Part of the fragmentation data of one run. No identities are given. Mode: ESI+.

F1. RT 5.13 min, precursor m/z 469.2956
large: 355.265, 356.261, 410.262, 411.220, 419.263, 429.228, 431.269, 436.253, 446.282, 447.238, 448.240, 457.789, 458.298, 465.253.

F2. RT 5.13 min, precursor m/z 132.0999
small: 86.970, 114.054. large: 86.093, 132.099.

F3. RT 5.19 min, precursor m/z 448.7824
small: 409.249, 410.256, 411.222, 418.251, 427.214, 428.236, 429.230. large: 159.114, 353.245, 355.263, 373.278, 418.758, 431.314, 447.246.

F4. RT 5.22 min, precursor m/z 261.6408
small: 107.089, 129.098, 169.979, 184.089, 186.083, 190.105, 214.113, 215.069, 235.074, 243.150. large: 223.112, 232.125, 241.126, 250.130.

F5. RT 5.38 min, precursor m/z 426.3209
small: 254.203, 259.171, 370.120. large: 121.098, 133.097, 159.115, 355.266, 356.272, 371.254, 373.272, 374.273, 389.264, 424.300, 426.322.

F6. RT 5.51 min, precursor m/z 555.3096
small: 86.094, 91.052, 122.025, 130.047, 130.089, 145.100, 189.164, 203.177, 334.213, 464.208, 513.704, 541.316, 553.334. large: 555.310.

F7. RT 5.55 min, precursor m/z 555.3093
small: 120.077, 133.067, 182.131, 183.063, 189.151, 194.080, 405.287, 500.241, 506.232, 521.313, 534.392, 538.356, 553.330. large: 555.311.

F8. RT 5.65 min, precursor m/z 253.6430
large: 123.113, 135.082, 143.055, 158.067, 163.068, 170.074, 195.083, 201.157, 225.123, 226.128, 233.100, 233.125, 242.139, 251.134.

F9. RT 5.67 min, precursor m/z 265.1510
small: 147.114, 159.116, 170.073, 174.083, 189.086, 245.142, 251.138. large: 206.116, 215.122, 224.124, 233.128, 242.134, 254.145, 263.153.

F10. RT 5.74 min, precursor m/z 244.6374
small: 81.068, 132.052, 134.076, 147.115, 153.026, 154.967, 171.036, 199.062, 206.112, 207.113, 215.119. large: 224.126, 233.131, 242.136.

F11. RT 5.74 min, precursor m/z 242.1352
small: 81.066, 164.076, 187.089, 190.091, 196.183, 197.102, 203.095, 203.178, 206.116, 217.073, 224.099. large: 224.126, 233.129, 242.135.

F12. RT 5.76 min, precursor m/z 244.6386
small: 120.079, 162.060, 169.079, 184.095, 190.087, 206.104, 215.122, 216.094, 232.116, 234.134, 243.134. large: 224.125, 233.127, 242.137.

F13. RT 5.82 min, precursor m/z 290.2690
small: 107.081, 131.001, 143.003, 149.007, 235.046, 242.255, 243.146, 246.062, 251.301, 252.135, 268.133, 269.141, 272.250. large: 290.270.

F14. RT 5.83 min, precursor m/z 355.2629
small: 105.068, 119.086, 124.080, 133.098, 171.081, 183.115, 199.148, 207.130, 243.213, 333.148, 353.243. large: 121.098, 175.147, 355.266.

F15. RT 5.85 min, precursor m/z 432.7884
small: 110.068, 145.098, 175.118, 176.138, 239.177, 264.167, 339.267, 389.250, 400.321, 413.308, 430.291. large: 414.312, 431.279, 432.786.

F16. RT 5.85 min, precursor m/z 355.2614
small: 119.084, 136.121, 159.115, 215.177, 247.171, 273.180, 319.224, 333.819, 353.722. large: 81.068, 95.082, 145.100, 207.134, 355.259.

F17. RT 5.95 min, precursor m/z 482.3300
small: 75.023, 92.050, 174.093, 209.132, 319.242, 337.251, 338.252, 447.311, 465.321. large: 428.299, 429.301, 446.309, 464.320, 482.331.

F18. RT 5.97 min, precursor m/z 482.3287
small: 75.023, 92.050, 162.111, 227.176, 319.244, 337.251, 429.300, 430.299, 447.307, 465.323. large: 428.298, 446.307, 464.317, 482.331.

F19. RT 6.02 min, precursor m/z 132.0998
small: 90.052, 101.005, 113.963. large: 86.092, 132.099.

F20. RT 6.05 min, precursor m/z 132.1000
small: 87.098, 90.042, 113.960. large: 86.094, 132.099.

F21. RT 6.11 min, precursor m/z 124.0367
small: 78.005, 108.041. large: 124.037.

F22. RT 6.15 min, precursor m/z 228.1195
small: 98.971, 121.063, 139.999, 158.007, 192.089, 206.101, 207.145, 207.825, 208.099, 209.096, 222.034, 226.118, 228.122. large: 217.113.

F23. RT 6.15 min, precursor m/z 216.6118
large: 124.001, 130.999, 160.143, 162.072, 163.040, 163.939, 167.000, 167.017, 185.102, 192.128, 195.015, 196.768, 202.132, 207.244.

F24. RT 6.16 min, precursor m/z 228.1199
small: 163.013, 173.055, 173.871, 174.083, 176.982, 192.164, 198.855, 209.091, 211.775, 216.105, 218.110, 226.118, 228.118. large: 217.113.

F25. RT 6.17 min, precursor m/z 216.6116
large: 145.106, 192.125, 193.138, 195.018, 206.117, 209.103.

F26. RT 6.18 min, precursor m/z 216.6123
large: 131.001, 167.050, 174.015, 174.082, 177.003, 181.027, 188.092, 192.090, 195.085, 197.110, 205.046, 206.007, 209.103, 215.096.

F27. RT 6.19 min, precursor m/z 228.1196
small: 128.133, 158.041, 160.024, 194.982, 195.090, 198.123, 208.107, 211.094, 216.141, 218.117, 219.115, 219.746, 226.117. large: 217.112.

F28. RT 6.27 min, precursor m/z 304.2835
small: 104.053, 151.052, 222.146, 230.114, 237.161, 240.113, 252.136, 253.953, 254.739, 268.256, 281.139, 287.208, 295.139. large: 304.285.

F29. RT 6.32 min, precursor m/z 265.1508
large: 99.107, 178.980, 180.068, 183.029, 205.102, 213.089, 221.040, 239.051, 244.112, 245.128, 248.094, 253.043, 254.108, 254.145.

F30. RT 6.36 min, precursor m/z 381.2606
small: 91.052, 129.100, 151.116, 174.094, 232.123, 311.186, 321.168, 334.174, 336.653, 361.267, 379.214, 379.234, 379.262. large: 381.261.

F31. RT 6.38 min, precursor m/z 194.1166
small: 82.073, 110.972, 125.069, 130.996, 135.046, 137.968, 146.160, 149.101, 153.083, 157.004, 167.071, 172.979, 177.004. large: 194.118.

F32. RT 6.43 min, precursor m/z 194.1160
small: 80.939, 130.999, 135.037, 135.111, 152.967, 154.949, 169.956, 170.167, 171.836, 171.959, 175.115. large: 194.117.

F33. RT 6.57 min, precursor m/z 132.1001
small: 88.038, 90.051, 113.958, 122.012. large: 86.093, 132.100.

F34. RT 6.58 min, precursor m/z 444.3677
small: 85.025, 95.081, 151.115, 199.154, 308.209, 367.269, 376.252, 396.250, 433.204, 438.516, 441.316, 442.291, 442.369. large: 444.369.

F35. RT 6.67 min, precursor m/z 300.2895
small: 93.063, 113.130, 131.083, 171.133, 207.208, 238.141, 247.147, 256.305, 265.147, 275.265, 280.262, 282.275, 283.278. large: 300.290.

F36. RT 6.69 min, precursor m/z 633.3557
small: 85.025, 117.068, 131.083, 144.101, 171.108, 183.062, 274.116, 300.297, 319.297, 411.259, 577.328, 629.961. large: 318.301, 633.357.

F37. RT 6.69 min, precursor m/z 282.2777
small: 91.053, 127.109, 137.132, 176.014, 213.956, 252.139, 252.927, 257.010, 258.165, 261.141, 262.148, 265.260. large: 271.145, 282.280.

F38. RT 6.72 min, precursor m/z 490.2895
small: 86.094, 146.983, 285.238, 432.217, 447.218, 449.257, 487.284, 487.696, 487.788, 488.287, 488.341. large: 104.104, 431.217, 490.291.

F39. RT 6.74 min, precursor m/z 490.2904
small: 146.978, 167.086, 184.072, 285.244, 432.215, 448.770, 451.315, 453.200, 487.283, 487.784, 488.281. large: 104.104, 431.218, 490.291.

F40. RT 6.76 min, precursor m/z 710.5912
small: 86.092, 282.278, 283.281, 300.290, 319.301, 357.285. large: 318.301.

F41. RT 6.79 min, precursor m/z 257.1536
small: 81.066, 93.065, 109.101, 160.073, 170.076, 204.107, 216.125, 243.142, 245.865, 255.148. large: 225.131, 234.139, 237.141, 246.149.

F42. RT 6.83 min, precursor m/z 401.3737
small: 102.052, 264.267, 294.280, 306.278, 317.262, 324.289, 325.287, 340.270, 342.297, 343.297, 357.277, 358.282, 359.283. large: 401.374.

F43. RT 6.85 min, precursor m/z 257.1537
small: 149.126, 171.112, 207.126, 216.128, 224.127, 239.147, 243.139, 247.148, 255.150. large: 225.131, 233.127, 234.135, 237.144, 246.145.

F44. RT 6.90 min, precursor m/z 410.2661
small: 84.078, 129.101, 130.085, 155.008, 239.254, 256.261, 329.244, 330.249, 347.253, 357.277, 367.225, 392.261. large: 238.252, 410.267.

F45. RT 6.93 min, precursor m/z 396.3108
small: 81.067, 83.084, 85.025, 133.057, 215.169, 243.047, 287.150, 332.262, 339.287, 345.224, 375.243, 377.065, 394.148. large: 396.311.

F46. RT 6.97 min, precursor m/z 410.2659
small: 135.120, 256.266, 310.142, 310.240, 339.224, 347.255, 348.276, 390.274, 392.259, 393.289. large: 238.250, 329.238, 357.277, 410.268.

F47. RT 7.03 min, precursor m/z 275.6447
large: 83.080, 88.075, 123.108, 126.012, 150.105, 154.947, 160.025, 180.908, 193.970, 240.093, 254.106, 265.160, 267.143, 270.149.

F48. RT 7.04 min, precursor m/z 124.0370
small: 115.941, 115.963. large: 124.038.

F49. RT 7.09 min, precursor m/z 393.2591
small: 96.083, 110.068, 125.039, 131.089, 188.116, 217.121, 242.141, 292.269, 356.207, 373.304, 376.258, 391.248. large: 156.074, 393.262.

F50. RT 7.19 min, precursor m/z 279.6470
small: 84.078, 154.942, 238.144, 243.244, 256.139, 258.040, 261.138, 270.139, 271.124. large: 86.093, 124.998, 184.074, 240.101, 241.103.

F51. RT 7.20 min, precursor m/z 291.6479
small: 104.105, 136.931, 166.063, 172.955, 180.945, 181.024, 211.063, 223.064, 254.898, 254.997. large: 124.998, 184.072, 216.980, 240.097.

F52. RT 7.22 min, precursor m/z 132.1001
small: 90.053, 113.958, 116.031. large: 86.094, 132.100.

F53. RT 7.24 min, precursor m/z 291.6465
large: 86.095, 91.051, 105.108, 130.998, 137.137, 154.939, 167.969, 181.028, 184.070, 192.958, 214.004, 216.975, 240.098, 278.165.

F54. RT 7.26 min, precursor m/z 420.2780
small: 107.015, 134.025, 174.060, 179.036, 210.079, 225.141, 286.245, 297.186, 385.992, 389.235, 400.328, 402.265. large: 285.243, 420.275.

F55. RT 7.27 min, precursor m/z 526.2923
small: 119.085, 184.072, 216.062, 354.278, 386.278, 481.235, 482.239, 483.252, 508.283, 509.288, 523.350, 524.274. large: 385.275, 526.293.

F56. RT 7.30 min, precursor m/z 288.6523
large: 86.092, 95.082, 109.095, 125.000, 176.153, 180.908, 184.075, 226.945, 237.996, 240.097, 252.955, 255.995, 274.017, 287.128.

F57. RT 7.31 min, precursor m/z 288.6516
small: 83.083, 86.094, 162.946, 181.026, 237.992, 258.045, 271.962, 279.134. large: 81.067, 104.105, 136.932, 184.072, 240.097, 256.002.

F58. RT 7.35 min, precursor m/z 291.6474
small: 81.068, 93.067, 105.067, 112.987, 136.928, 154.939, 162.945, 216.973, 228.978, 240.101. large: 104.104, 124.996, 184.070, 198.966.

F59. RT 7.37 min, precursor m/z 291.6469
small: 87.091, 149.012, 154.940, 162.946, 192.955, 210.965, 254.989. large: 86.093, 91.052, 104.104, 180.957, 184.073, 224.103, 240.101.

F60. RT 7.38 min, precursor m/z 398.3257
small: 85.026, 86.027, 97.099, 109.099, 121.099, 144.102, 219.208, 237.219, 241.147, 283.186, 297.203, 310.761, 339.254. large: 398.327.

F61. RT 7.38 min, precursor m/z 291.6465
small: 86.096, 139.027, 148.034, 162.855, 176.941, 199.163, 258.206. large: 79.051, 81.064, 104.104, 154.938, 184.071, 198.966, 240.110.

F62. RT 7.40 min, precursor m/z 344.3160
small: 88.073, 90.054, 252.267, 254.283, 264.268, 270.277, 283.281, 296.299, 301.293, 308.294, 326.305. large: 282.279, 300.290, 344.316.

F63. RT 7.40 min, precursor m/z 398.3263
small: 85.026, 86.031, 99.075, 144.101, 219.208, 219.268, 237.224, 269.176, 297.206, 333.170, 339.256, 379.250, 379.305. large: 398.327.

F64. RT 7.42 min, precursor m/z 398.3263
small: 86.029, 97.098, 123.113, 144.100, 149.130, 173.213, 219.212, 255.157, 267.821, 313.210, 324.124, 339.252. large: 85.025, 398.327.

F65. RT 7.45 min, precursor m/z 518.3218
small: 86.094, 104.104, 124.998, 146.981, 313.273, 314.277, 459.249, 460.255, 502.329, 515.314, 515.817, 516.319. large: 184.072, 518.323.

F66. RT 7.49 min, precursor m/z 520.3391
small: 86.093, 105.108, 124.998, 146.980, 185.075, 313.274, 314.275, 339.289, 459.245, 502.331. large: 104.105, 184.072, 518.322, 520.340.

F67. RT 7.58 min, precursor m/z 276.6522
large: 85.086, 104.104, 112.991, 135.921, 137.129, 162.944, 184.071, 210.970, 213.960, 256.004, 256.117, 258.034, 267.128, 267.882.

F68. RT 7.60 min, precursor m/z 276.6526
small: 83.082, 86.094, 216.957, 231.965, 268.118. large: 81.065, 95.078, 104.103, 172.953, 181.126, 184.074, 258.840, 259.139, 262.036.

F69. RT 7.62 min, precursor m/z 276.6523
large: 85.100, 104.104, 153.861, 156.036, 164.943, 170.918, 184.072, 199.972, 210.087, 237.992, 240.102, 244.035, 268.155, 269.061.

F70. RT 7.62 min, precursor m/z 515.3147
small: 86.094, 146.980, 162.947, 180.956, 184.073, 198.968, 240.099, 313.273, 460.251, 478.331, 485.773. large: 104.105, 459.249, 515.314.

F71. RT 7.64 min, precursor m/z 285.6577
small: 112.988, 118.919, 136.929, 154.937, 180.956, 198.967, 210.965, 246.974, 269.303, 280.260. large: 104.102, 184.068, 268.301, 277.154.

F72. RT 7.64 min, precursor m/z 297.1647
large: 86.094, 184.070, 195.068, 196.931, 214.940, 232.946, 239.235, 240.102, 256.002, 270.963, 277.155, 282.284, 284.022, 285.148.

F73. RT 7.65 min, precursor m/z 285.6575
small: 95.083, 112.988, 166.054, 181.964, 206.992, 221.007, 228.980, 255.999, 268.156, 268.890, 269.303. large: 184.070, 268.300, 277.153.

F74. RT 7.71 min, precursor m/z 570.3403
small: 104.105, 140.069, 176.091, 184.071, 220.037, 276.061, 509.270, 517.314, 534.317, 568.339. large: 122.059, 158.079, 516.308, 570.346.

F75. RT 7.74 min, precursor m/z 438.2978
small: 75.041, 98.981, 142.026, 155.009, 267.289, 284.295, 285.299, 364.260, 395.257, 397.272, 420.288, 422.305. large: 266.284, 438.298.

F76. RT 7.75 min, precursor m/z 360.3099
small: 102.053, 265.253, 266.253, 283.283, 300.290, 325.292, 343.304, 344.306, 358.333. large: 264.267, 282.279, 324.291, 342.301, 360.311.

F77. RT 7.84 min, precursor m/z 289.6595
small: 95.083, 170.913, 196.931, 214.937, 224.102, 247.231, 265.121, 277.158, 278.153. large: 104.107, 184.073, 237.989, 240.093, 256.006.

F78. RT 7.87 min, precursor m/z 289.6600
small: 121.097, 163.020, 209.121, 266.258, 270.113. large: 104.102, 135.115, 184.074, 188.926, 214.943, 240.100, 256.001, 280.139, 281.157.

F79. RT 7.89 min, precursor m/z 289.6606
small: 84.089, 111.113, 149.135, 158.036, 184.072, 218.120, 228.977, 240.017, 254.992, 257.010, 280.130, 288.148. large: 240.099, 256.001.

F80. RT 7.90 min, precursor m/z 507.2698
small: 104.104, 124.997, 176.991, 185.078, 195.004, 269.039, 313.276, 327.286, 366.308, 445.276, 505.346. large: 184.072, 365.303, 507.269.

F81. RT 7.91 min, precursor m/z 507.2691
small: 86.092, 104.104, 124.997, 176.991, 195.001, 269.034, 313.275, 327.292, 366.305, 415.222, 504.325. large: 184.073, 365.306, 507.270.

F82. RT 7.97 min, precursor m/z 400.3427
small: 85.025, 86.030, 136.931, 144.098, 199.070, 239.234, 240.240, 299.161, 341.270, 342.270. large: 400.343.

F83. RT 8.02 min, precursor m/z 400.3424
small: 85.025, 86.029, 144.100, 239.236, 257.250, 341.268, 342.271. large: 400.343.

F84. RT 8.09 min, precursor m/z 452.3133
small: 85.027, 98.980, 155.011, 235.237, 281.299, 298.313, 378.279, 379.281, 410.278, 434.299, 435.311, 450.356. large: 280.299, 452.314.

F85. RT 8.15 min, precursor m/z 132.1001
small: 87.094, 88.032, 98.016, 113.957, 114.964. large: 86.093, 132.100.

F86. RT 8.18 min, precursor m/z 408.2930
small: 95.084, 109.097, 123.114, 137.131, 149.132, 161.124, 163.148, 177.161, 191.179, 205.195. large: 81.067, 121.099, 136.041, 408.296.

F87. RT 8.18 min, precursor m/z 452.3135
small: 123.115, 138.021, 149.133, 162.023, 180.032, 281.303, 298.311, 378.275, 411.281, 434.304, 436.319, 450.364. large: 280.301, 452.314.

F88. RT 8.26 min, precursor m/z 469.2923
small: 83.082, 97.101, 111.114, 156.014, 173.019, 174.021, 297.279, 298.279, 395.258, 428.215. large: 98.981, 155.009, 229.047, 469.293.

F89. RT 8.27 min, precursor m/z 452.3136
small: 142.024, 155.010, 198.051, 281.303, 282.304, 298.310, 299.314, 378.280, 409.272, 434.302, 435.303, 450.357. large: 280.300, 452.314.

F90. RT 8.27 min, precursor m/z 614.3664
small: 122.058, 140.068, 176.091, 220.034, 294.076, 542.318, 561.336, 578.346, 596.351. large: 158.079, 341.306, 342.307, 560.333, 614.367.

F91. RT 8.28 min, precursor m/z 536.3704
small: 86.093, 124.999, 249.182, 265.252, 341.303, 353.306, 357.299, 518.365, 533.282, 534.289, 534.392. large: 104.104, 184.073, 536.372.

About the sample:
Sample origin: Mus musculus
Acquired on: maXis
Preparation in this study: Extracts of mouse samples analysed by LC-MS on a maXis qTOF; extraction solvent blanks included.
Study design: Mouse liver samples from models of steatohepatitis progressing to hepatocellular carcinoma (MUP-uPA diet model and STAM model) with different immune-deficient genotypes. Metabolomics compares genotypes against wild type.
Genotype: Iga knockout
Model: MUP-uPA
Study: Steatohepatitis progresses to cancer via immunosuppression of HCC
